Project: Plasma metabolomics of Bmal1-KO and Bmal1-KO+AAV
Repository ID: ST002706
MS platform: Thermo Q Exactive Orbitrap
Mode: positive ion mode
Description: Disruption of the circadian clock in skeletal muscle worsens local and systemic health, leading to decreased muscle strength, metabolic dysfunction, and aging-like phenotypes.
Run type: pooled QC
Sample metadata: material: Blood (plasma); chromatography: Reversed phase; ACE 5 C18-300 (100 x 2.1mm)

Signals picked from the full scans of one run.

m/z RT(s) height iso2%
222.156 470 4.6e4 -
91.543 470 5.9e4 -
172.977 470 5.7e4 -
82.014 470 4.8e4 -
255.155 470 4.4e4 -
87.004 470 3.7e4 -
236.094 471 2.5e5 -
217.050 471 2.1e5 -
154.966 471 5.7e4 -
238.201 471 5.4e4 -
132.003 471 4.5e4 -
363.161 471 4.0e4 -
257.146 471 1.9e5 -
189.148 471 1.6e5 -
215.125 471 9.5e4 -
157.045 471 5.7e4 -
101.528 471 4.4e4 -
89.108 471 9.6e4 -
258.076 471 4.9e4 -
140.951 472 3.9e4 -
179.068 472 3.7e4 -
102.128 472 3.3e4 -
115.123 473 4.7e4 -
90.507 473 5.2e4 -
248.094 473 3.6e4 -
117.139 474 7.0e4 -
388.253 474 3.4e5 -
371.226 474 9.0e4 -
393.208 474 6.7e4 -
198.000 474 5.5e4 -
416.284 474 4.9e4 -
176.013 475 7.1e4 -
167.068 475 5.6e4 -
174.112 475 3.5e4 -
131.974 476 4.5e4 -
159.969 476 6.3e4 -
98.984 477 4.1e4 -
85.029 477 4.0e4 -
294.100 477 3.4e4 -
236.094 478 4.2e4 -
258.076 478 3.5e4 -
239.125 479 6.5e4 -
248.094 480 1.3e5 -
148.018 480 9.0e4 -
270.076 480 7.2e4 -
208.132 480 5.0e4 -
158.096 481 8.6e4 -
258.113 481 1.1e5 -
402.232 481 5.7e4 -
236.131 481 1.2e5 -
103.039 482 3.5e4 -
171.137 482 2.9e5 -
189.148 482 2.2e5 -
209.066 482 2.6e5 10
265.032 482 1.2e5 -
181.035 482 3.5e4 -
272.134 483 1.4e5 -
432.279 483 2.6e5 -
415.252 483 5.4e4 -
437.235 483 4.3e4 -
217.050 484 3.0e5 -
147.055 484 8.4e4 -
149.063 484 1.5e5 -
201.124 484 8.1e4 -
159.557 484 5.7e4 -
445.119 484 4.4e4 -
212.094 484 4.2e4 -
232.153 485 5.5e4 -
138.066 485 6.2e4 -
111.541 485 5.3e4 -
160.573 485 5.0e4 -
436.341 485 4.5e4 -
157.054 485 3.5e4 -
180.070 485 3.3e5 -
168.562 485 2.9e5 -
197.100 485 2.3e5 -
229.103 485 6.7e4 -
172.080 485 6.0e4 -
413.265 485 5.9e4 -
246.169 485 4.0e4 -
323.084 485 3.7e4 -
307.107 485 3.5e4 -
171.174 485 3.3e4 -
211.130 485 2.2e5 -
100.033 485 1.2e5 -
209.078 485 7.6e4 -
229.607 485 5.0e4 -
127.039 485 3.4e4 -
204.123 486 5.0e4 -
107.033 486 3.7e4 -
143.070 486 9.4e4 -
213.146 486 9.0e4 -
81.521 486 3.2e5 -
173.153 486 1.2e5 -
216.138 487 1.1e5 -
247.107 487 4.6e4 -
206.105 488 5.2e4 -
131.533 488 4.5e4 -
206.608 488 3.9e4 -
215.123 488 3.5e4 -
91.028 488 2.0e5 -
123.040 488 1.8e5 -
92.523 488 8.8e4 -
158.040 488 7.3e4 -
150.014 488 7.0e4 -
156.990 488 5.7e4 -
117.960 488 5.0e4 -
139.043 488 3.6e4 -
100.510 488 3.4e5 -
145.035 488 2.9e5 -
184.985 488 2.2e5 -
98.014 488 1.9e5 -
186.956 488 1.7e5 -
109.522 488 1.6e5 -
223.988 488 1.5e5 -
108.518 488 1.4e5 -
100.011 488 1.4e5 -
166.086 488 1.3e5 -
115.964 488 1.2e5 -
83.038 488 1.2e5 -
132.077 488 1.2e5 -
200.972 488 9.5e4 -
132.102 488 9.5e4 -
90.977 488 8.8e4 -
111.522 488 8.5e4 -
122.019 488 8.4e4 -
205.097 488 8.2e4 -
120.102 488 7.8e4 -
186.980 488 7.7e4 -
109.516 488 6.7e4 -
153.032 488 6.4e4 -
143.959 488 6.2e4 -
113.017 488 6.0e4 -
91.505 488 5.9e4 -
139.988 488 5.4e4 -
101.509 488 5.3e4 -
112.967 488 5.1e4 -
161.969 488 5.1e4 -
112.520 488 4.6e4 -
100.014 488 4.2e4 -
182.962 488 4.1e4 -
207.109 488 4.0e4 -
140.995 488 3.8e4 -
147.066 488 3.7e4 -
120.081 488 3.7e4 -
116.053 488 3.6e4 -
181.988 488 3.5e4 -
121.051 488 3.5e4 -
169.977 489 8.6e4 -
100.025 489 4.3e4 -
89.071 489 3.9e4 -
199.029 489 6.7e4 -
87.081 489 3.4e4 -
218.100 489 3.9e4 -
446.259 490 3.8e4 -
176.971 491 2.2e5 -
476.306 491 1.6e5 -
129.052 491 1.2e5 -
459.279 491 3.8e4 -
136.112 491 3.3e4 -
247.107 491 1.4e5 -
99.081 492 2.4e5 -
253.141 492 6.6e4 -
104.107 495 7.8e4 -
99.044 496 1.3e5 -
171.034 497 4.8e4 -
197.078 497 8.6e4 -
144.080 497 6.9e4 -
146.093 497 6.3e4 -
169.997 497 4.3e4 -
211.130 498 1.7e5 -
520.332 498 1.0e5 -
287.088 498 4.5e4 -
271.115 499 4.8e4 -
107.086 500 8.1e4 -
73.047 500 3.6e4 -
255.156 500 5.0e4 -
116.071 500 1.2e5 -
211.169 500 7.7e4 -
269.172 500 6.7e4 -
131.533 501 5.2e4 -
229.096 502 2.6e5 -
169.085 502 2.5e5 -
257.171 502 3.9e4 -
89.079 503 4.2e4 -
206.608 504 3.8e4 -
564.357 504 6.6e4 -
206.105 504 5.3e4 -
215.122 504 3.7e4 -
214.618 504 3.6e4 -
234.131 505 3.5e5 -
292.097 505 1.5e5 -
270.115 505 1.2e5 -
308.071 505 5.2e4 -
158.096 506 4.3e4 -
342.084 506 2.2e5 -
133.032 506 1.3e5 -
347.040 506 8.2e4 -
73.029 506 5.9e4 -
279.052 506 4.1e4 -
